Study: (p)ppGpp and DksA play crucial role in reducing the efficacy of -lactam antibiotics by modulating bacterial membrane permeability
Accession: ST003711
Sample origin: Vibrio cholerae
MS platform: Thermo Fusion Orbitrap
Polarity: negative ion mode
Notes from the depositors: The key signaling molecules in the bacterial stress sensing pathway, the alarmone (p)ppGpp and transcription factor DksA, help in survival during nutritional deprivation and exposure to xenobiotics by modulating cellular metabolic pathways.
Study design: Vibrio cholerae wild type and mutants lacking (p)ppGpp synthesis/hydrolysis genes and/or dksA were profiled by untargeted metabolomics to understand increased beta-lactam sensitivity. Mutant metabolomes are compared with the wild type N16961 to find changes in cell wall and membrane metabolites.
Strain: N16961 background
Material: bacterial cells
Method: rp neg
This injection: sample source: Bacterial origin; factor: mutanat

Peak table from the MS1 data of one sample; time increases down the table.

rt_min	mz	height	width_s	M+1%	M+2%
2.38	310.025	5.3e3	9	-	-
2.38	384.029	4.4e3	11	-	-
2.38	92.010	2.5e3	14	-	-
2.41	180.067	3.2e4	12	16	-
2.41	144.923	1.9e4	119	-	-
2.41	325.997	7.8e3	7	-	-
2.41	370.995	7.0e3	11	-	-
2.41	427.939	6.6e3	12	-	-
2.41	238.025	5.6e3	9	-	-
2.44	327.024	1.3e4	14	-	-
2.44	385.989	8.6e3	12	-	-
2.44	152.035	8.3e3	14	-	-
2.44	390.993	7.7e3	14	-	-
2.44	445.943	7.2e3	14	-	-
2.44	424.136	5.9e3	9	-	-
2.44	365.932	4.5e3	9	-	-
2.44	160.893	4.5e3	156	-	-
2.44	523.053	4.4e3	7	-	-
2.44	392.988	3.3e3	9	-	-
2.44	331.079	2.7e3	9	-	-
2.47	377.956	3.0e4	16	11	40
2.47	359.031	2.8e4	12	11	-
2.47	369.008	1.5e4	14	-	-
2.47	134.866	1.4e4	124	-	-
2.47	290.065	1.3e4	16	-	-
2.47	383.990	1.2e4	12	-	-
2.47	333.094	1.1e4	12	-	-
2.47	331.037	1.0e4	12	-	-
2.47	473.074	6.6e3	7	-	-
2.47	409.014	6.5e3	12	-	-
2.47	357.043	6.3e3	14	-	-
2.47	134.988	5.9e3	120	-	-
2.47	373.020	4.4e3	11	-	-
2.47	243.109	3.6e3	11	-	-
2.47	269.212	3.0e3	16	-	-
2.50	342.987	2.5e4	12	-	-
2.50	319.078	2.3e4	14	-	-
2.50	200.056	2.3e4	12	-	-
2.50	341.039	2.3e4	16	-	-
2.50	244.060	2.3e4	12	-	-
2.50	341.030	1.9e4	14	-	-
2.50	328.040	1.6e4	16	-	-
2.50	540.044	1.3e4	12	-	-
2.50	307.055	1.3e4	14	-	-
2.50	301.021	1.2e4	14	-	-
2.50	487.132	1.1e4	11	-	-
2.50	140.035	6.4e3	21	-	-
2.50	394.946	6.3e3	12	-	-
2.50	412.975	5.7e3	12	-	-
2.50	346.983	5.2e3	9	-	-
2.50	303.018	4.4e3	12	-	-
2.50	427.019	4.4e3	11	-	-
2.50	332.959	4.3e3	11	-	-
2.50	517.943	4.1e3	7	-	-
2.50	385.999	4.0e3	11	-	-
2.53	455.972	3.5e4	16	-	-
2.53	360.998	2.4e4	14	-	-
2.53	437.967	2.1e4	14	-	-
2.53	110.025	1.5e4	14	-	-
2.53	404.975	1.5e4	16	-	-
2.53	333.032	1.4e4	14	-	-
2.53	396.027	1.3e4	14	-	-
2.53	477.954	1.2e4	16	-	-
2.53	136.863	1.1e4	44	-	-
2.53	344.987	1.0e4	14	-	-
2.53	407.898	9.0e3	14	-	-
2.53	410.975	8.4e3	14	-	-
2.53	472.962	8.2e3	16	-	-
2.53	347.027	7.8e3	11	-	-
2.53	395.011	7.4e3	12	-	-
2.53	608.031	6.3e3	11	-	-
2.53	243.015	6.0e3	11	-	-
2.53	447.025	5.8e3	12	-	-
2.53	244.130	5.6e3	7	-	-
2.53	545.942	5.0e3	14	-	-
2.53	371.921	4.8e3	14	-	-
2.53	505.955	4.1e3	11	-	-
2.53	523.960	3.9e3	11	-	-
2.53	289.007	3.8e3	9	-	-
2.53	617.226	3.3e3	55	-	-
2.53	301.918	3.2e3	32	-	-
2.56	403.904	2.6e4	16	-	-
2.56	405.901	2.5e4	16	-	-
2.56	263.071	5.4e3	9	-	-
2.56	190.018	5.3e3	9	-	-
2.56	401.019	3.9e3	11	-	-
2.56	462.934	3.7e3	7	-	-
2.56	95.025	2.3e3	14	-	-
2.59	91.014	1.5e4	37	-	-
2.59	90.995	1.0e4	55	-	-
2.59	136.892	4.4e3	78	-	-
2.59	106.943	4.3e3	16	-	-
2.59	214.893	3.8e3	37	-	-
2.59	533.174	3.0e3	7	-	-
2.62	171.030	6.5e3	35	-	-
2.62	288.120	5.1e3	12	-	-
2.62	274.859	3.3e3	16	-	-
2.65	192.929	3.7e4	83	-	-
2.65	336.060	1.6e4	18	-	-
2.65	163.847	9.5e3	25	-	-
2.65	180.053	7.4e3	9	-	-
2.65	266.851	4.2e3	74	-	-
2.65	191.930	4.1e3	32	-	-
2.65	244.885	4.0e3	14	-	-
2.65	292.870	3.8e3	7	-	-
2.65	199.098	3.4e3	19	-	-
2.65	340.993	3.3e3	25	-	-
2.65	152.925	2.8e3	14	-	-
2.68	215.129	3.8e3	21	-	-
2.68	155.071	3.1e3	42	-	-
2.71	119.947	3.6e4	124	-	-
2.71	276.018	1.7e4	9	-	-
2.71	91.014	1.5e4	21	-	-
2.71	127.040	1.4e4	19	-	-
2.71	217.119	1.0e4	11	-	-
2.71	136.863	8.6e3	14	-	-
2.71	148.061	7.4e3	308	-	-
2.71	324.992	7.1e3	7	-	-
2.71	456.990	5.2e3	9	-	-
2.71	317.021	5.0e3	7	-	-
2.71	346.006	4.5e3	7	-	-
2.71	536.823	4.3e3	35	-	-
2.71	153.868	3.9e3	9	-	-
2.71	85.029	3.9e3	12	-	-
2.71	155.035	3.7e3	14	-	-
2.71	369.844	3.7e3	32	-	-
2.71	377.844	3.0e3	23	-	-
2.74	128.959	2.4e4	163	-	-
2.74	321.015	2.1e4	9	-	-
2.74	389.003	1.1e4	9	-	-
2.74	342.997	1.1e4	9	-	-
2.74	278.018	9.8e3	9	-	-
2.74	90.773	7.1e3	65	-	-
2.74	410.985	6.9e3	7	-	-
2.74	292.000	6.5e3	7	-	-
2.74	370.998	5.6e3	7	-	-
2.74	232.945	3.9e3	25	-	-
2.74	229.083	3.9e3	11	-	-
2.74	162.940	3.6e3	16	-	-
2.74	118.932	2.9e3	25	-	-
2.77	72.993	2.2e4	113	-	-
2.77	147.963	9.3e3	14	-	-
2.77	245.114	4.2e3	11	-	-
2.77	377.006	4.0e3	50	-	-
2.77	174.887	3.1e3	14	-	-
2.77	155.865	2.6e3	11	-	-
2.79	297.086	9.3e3	12	-	-
2.79	148.950	6.6e3	35	-	-
2.79	181.938	4.6e3	50	-	-
2.79	192.959	4.3e3	50	-	-
2.79	171.006	4.1e3	57	-	-
2.79	220.845	4.0e3	46	-	-
2.79	257.955	3.9e3	19	-	-
2.79	190.888	3.3e3	9	-	-
2.79	246.965	3.2e3	30	-	-
2.82	88.988	1.2e4	108	-	-
2.82	403.879	5.1e3	80	-	-
2.82	203.844	4.8e3	69	-	-
2.82	365.889	4.1e3	28	-	-
2.82	414.790	3.8e3	19	-	-
2.82	112.040	3.8e3	28	-	-
2.82	404.131	3.5e3	18	-	-
2.82	297.862	2.7e3	12	-	-
2.85	228.960	2.2e4	157	-	-
2.85	142.996	1.1e4	152	-	-
2.85	279.060	9.9e3	18	-	-
2.85	159.979	9.1e3	80	-	-
2.85	259.001	8.3e3	12	-	-
2.85	232.859	7.8e3	62	-	-
2.85	124.040	5.8e3	62	-	-
2.85	263.956	5.3e3	74	-	-
2.85	309.998	4.8e3	11	-	-
2.85	186.929	4.8e3	87	-	-
2.85	191.932	4.3e3	35	-	-
2.85	179.842	2.8e3	19	-	-
2.88	195.811	3.2e4	65	-	-
2.88	259.816	2.8e4	81	-	-
2.88	242.011	2.2e4	11	-	-
2.88	174.023	2.2e4	12	-	-
2.88	205.936	1.6e4	92	-	-
2.88	200.056	1.5e4	18	-	-
2.88	322.053	5.4e3	18	-	-
2.88	90.773	5.0e3	55	-	-
2.88	157.863	4.8e3	76	-	-
2.88	197.852	4.7e3	21	-	-
2.88	94.925	4.1e3	90	-	-
2.88	239.067	3.7e3	11	-	-
2.88	628.070	3.6e3	14	-	-
2.88	159.986	3.4e3	21	-	-
2.88	147.970	2.3e3	35	-	-
2.91	116.035	2.9e4	90	-	-
2.91	353.896	1.6e4	156	-	-
2.91	146.961	1.2e4	21	-	-
2.91	224.827	5.2e3	19	-	-
2.91	330.899	4.5e3	76	-	-
2.91	359.871	3.9e3	11	-	-
2.91	454.054	3.8e3	14	-	-
2.91	141.019	3.7e3	37	-	-
2.91	130.033	3.7e3	11	-	-
2.94	117.928	3.6e4	9	-	-
2.94	103.040	1.8e4	32	-	-
2.94	90.993	1.8e4	14	-	-
2.94	88.004	1.3e4	432	-	-
2.94	325.066	8.2e3	14	-	-
2.94	207.976	5.8e3	150	-	-
2.94	316.875	4.2e3	44	-	-
2.94	138.907	3.5e3	12	-	-
2.94	355.995	3.4e3	12	-	-
2.94	153.868	3.4e3	11	-	-
2.94	304.870	3.1e3	23	-	-
2.94	159.887	2.6e3	14	-	-
2.94	135.031	2.6e3	9	-	-
2.97	245.895	1.4e4	44	-	-
2.97	91.011	1.2e4	44	-	-
2.97	292.909	1.1e4	44	-	-
2.97	289.104	8.6e3	18	-	-
2.97	201.113	4.2e3	74	-	-
2.97	255.922	3.9e3	67	-	-
3.00	82.972	3.4e4	11	-	-
3.00	162.982	1.7e4	11	-	-
3.00	271.921	1.2e4	14	-	-
3.00	303.025	1.1e4	16	-	-
3.00	118.992	8.7e3	9	-	-
3.00	311.875	7.2e3	14	-	-
3.00	313.872	7.0e3	7	-	-
3.00	321.904	6.6e3	7	-	-
3.00	219.931	6.3e3	39	-	-
3.00	327.859	4.8e3	32	-	-
3.00	195.855	4.4e3	25	-	-
3.00	305.022	4.0e3	12	-	-
3.00	365.849	3.6e3	64	-	-
3.00	136.894	3.6e3	39	-	-
3.03	252.997	2.4e4	9	-	-
3.03	330.044	2.1e4	14	-	-
3.03	261.893	2.0e4	9	-	-
3.03	281.950	1.5e4	7	-	-
3.03	215.887	1.5e4	11	-	-
3.03	263.890	1.5e4	11	-	-
3.03	235.945	1.3e4	7	-	-
3.03	225.916	1.1e4	7	-	-
3.03	253.861	9.8e3	7	-	-
3.03	217.884	9.3e3	12	-	-
3.03	253.955	6.8e3	7	-	-
3.03	251.864	6.8e3	12	-	-
3.03	205.035	5.5e3	14	-	-
3.03	186.898	4.5e3	76	-	-
3.03	182.900	4.2e3	42	-	-
3.03	302.979	4.0e3	7	-	-
3.03	311.852	3.2e3	7	-	-
3.03	179.035	3.2e3	28	-	-
3.03	387.876	2.4e3	12	-	-
3.06	117.019	3.4e4	9	-	-
3.06	313.054	3.2e4	16	-	-
3.06	199.805	1.9e4	65	-	-
3.06	162.042	1.3e4	7	-	-
3.06	90.773	7.1e3	32	-	-
3.06	664.057	6.1e3	14	-	-
3.06	655.109	5.4e3	27	-	-
3.06	350.076	4.4e3	19	-	-
3.06	376.067	4.3e3	7	-	-
3.06	304.914	4.3e3	28	-	-
3.06	309.880	4.0e3	16	-	-
3.06	255.858	4.0e3	7	-	-
3.09	633.127	2.4e4	14	21	-
3.09	124.894	3.9e3	23	-	-
3.09	456.879	3.9e3	67	-	-
3.09	169.087	3.7e3	28	-	-
3.09	264.935	3.7e3	21	-	-
3.09	277.012	3.1e3	34	-	-
3.09	257.030	2.3e3	11	-	-
3.12	90.993	1.7e4	32	-	-
3.12	188.861	5.0e3	51	-	-
3.12	156.895	4.1e3	39	-	-
3.12	342.825	3.5e3	46	-	-
3.12	161.876	3.5e3	23	-	-
3.12	437.831	3.3e3	23	-	-
3.12	140.035	3.2e3	12	-	-
3.12	282.880	3.1e3	11	-	-
3.15	218.049	1.3e4	11	-	-
3.15	98.025	9.2e3	94	-	-
3.15	439.889	8.0e3	80	-	-
3.15	91.235	7.4e3	14	-	-
3.15	324.943	4.7e3	62	-	-
3.15	199.072	4.1e3	11	-	-
3.15	141.056	4.0e3	53	-	-
3.15	292.870	3.9e3	35	-	-
3.15	165.894	3.5e3	18	-	-
3.15	174.059	3.4e3	7	-	-
3.15	334.880	3.1e3	14	-	-
3.15	118.933	2.6e3	18	-	-
3.18	117.019	3.1e4	16	-	-
3.18	146.923	2.7e4	48	-	-
3.18	161.045	1.2e4	51	-	-
3.18	218.067	9.4e3	12	-	-
3.18	275.906	8.8e3	87	-	-
3.18	114.019	5.6e3	83	-	-
3.18	343.906	4.3e3	41	-	-
3.18	170.944	4.3e3	39	-	-
3.18	196.944	4.3e3	19	-	-
3.18	357.873	4.1e3	69	-	-
3.18	181.947	4.0e3	50	-	-
3.18	475.838	2.8e3	16	-	-
3.21	337.044	2.6e4	16	-	-
3.21	311.100	8.6e3	19	-	-
3.21	115.015	5.8e3	57	-	-
3.21	396.891	5.7e3	78	-	-
3.21	144.943	5.5e3	51	-	-
3.21	511.853	4.6e3	42	-	-
3.21	223.902	3.9e3	51	-	-
3.21	73.029	3.8e3	16	-	-
3.21	112.004	3.3e3	27	-	-
3.24	184.916	8.0e3	46	-	-
3.24	91.235	6.0e3	18	-	-
3.24	232.915	4.9e3	96	-	-
3.24	284.838	3.9e3	39	-	-
3.24	111.009	3.4e3	28	-	-
3.24	182.955	3.2e3	16	-	-
3.27	136.863	1.1e4	37	-	-
3.27	234.856	5.7e3	53	-	-
3.27	224.827	5.4e3	35	-	-
3.27	191.931	5.2e3	19	-	-
3.27	391.888	4.6e3	74	-	-
3.27	170.944	4.5e3	14	-	-
3.27	387.115	4.5e3	44	-	-
3.27	384.862	4.3e3	12	-	-
3.27	213.125	4.3e3	7	-	-
3.27	146.934	4.0e3	50	-	-
3.27	159.986	3.7e3	7	-	-
3.27	240.929	3.5e3	27	-	-
3.27	327.877	2.9e3	27	-	-
3.30	102.019	2.7e4	386	-	-
3.30	421.884	9.0e3	64	-	-
3.30	411.881	6.9e3	67	-	-
3.30	231.944	6.4e3	78	-	-
3.30	94.995	5.1e3	46	-	-
3.30	261.813	4.3e3	74	-	-
3.30	244.885	3.8e3	18	-	-
3.30	177.957	2.8e3	12	-	-
3.30	126.020	2.7e3	9	-	-
3.33	303.914	3.4e4	85	-	-
3.33	125.035	1.1e4	7	-	-
3.33	114.990	6.4e3	94	-	-
3.33	233.947	4.7e3	67	-	-
3.33	410.097	4.7e3	11	-	-
3.33	410.812	3.9e3	16	-	-
3.33	244.986	3.1e3	18	-	-
3.36	134.047	2.6e4	11	-	-
3.36	209.834	1.7e4	78	-	-
3.36	91.014	1.7e4	23	-	-
3.36	209.949	1.3e4	80	-	-
3.36	161.850	9.5e3	69	-	-
3.36	274.141	6.5e3	7	-	-
3.36	492.806	5.6e3	78	-	-
3.36	514.893	3.9e3	44	-	-
3.36	125.024	3.0e3	11	-	-
3.36	332.922	2.7e3	30	-	-
3.36	237.925	2.3e3	30	-	-
3.38	90.995	8.9e3	35	-	-
3.38	243.956	5.6e3	80	-	-
3.38	201.802	5.0e3	53	-	-
3.38	289.973	4.7e3	7	-	-
3.38	291.884	4.4e3	58	-	-
3.38	92.010	3.5e3	19	-	-
3.38	154.974	3.1e3	12	-	-
3.38	151.040	2.6e3	18	-	-
3.41	213.038	1.4e4	7	-	-
3.41	178.949	5.4e3	122	-	-
3.41	700.078	5.1e3	34	-	-
3.41	225.927	4.3e3	73	-	-
3.41	154.928	3.4e3	55	-	-
3.41	172.958	3.3e3	9	-	-
3.41	437.831	2.9e3	18	-	-
3.41	426.023	2.9e3	12	-	-
3.44	257.078	3.7e4	12	13	-
3.44	375.878	1.7e4	67	-	-
3.44	169.834	8.0e3	39	-	-
3.44	388.891	7.2e3	76	-	-
3.44	213.004	5.9e3	14	-	-
3.44	118.932	4.6e3	23	-	-
3.44	282.880	4.5e3	18	-	-
3.44	235.961	2.9e3	18	-	-
3.44	172.832	2.5e3	14	-	-
3.47	327.921	6.4e3	46	-	-
3.47	460.856	5.8e3	44	-	-
3.47	297.901	5.3e3	78	-	-
3.47	248.887	5.1e3	62	-	-
3.47	192.959	4.5e3	39	-	-
3.47	190.888	3.4e3	30	-	-
3.47	140.035	3.0e3	16	-	-
3.47	155.035	2.7e3	14	-	-
3.47	269.212	2.6e3	16	-	-
3.50	226.966	1.5e4	83	-	-
3.50	172.868	8.5e3	35	-	-
3.50	289.886	7.0e3	80	-	-
3.50	392.868	5.8e3	74	-	-
3.50	165.844	3.8e3	44	-	-
3.50	181.072	3.8e3	18	-	-
3.50	398.887	3.5e3	12	-	-
3.50	511.793	3.2e3	16	-	-
3.50	402.995	3.1e3	19	-	-
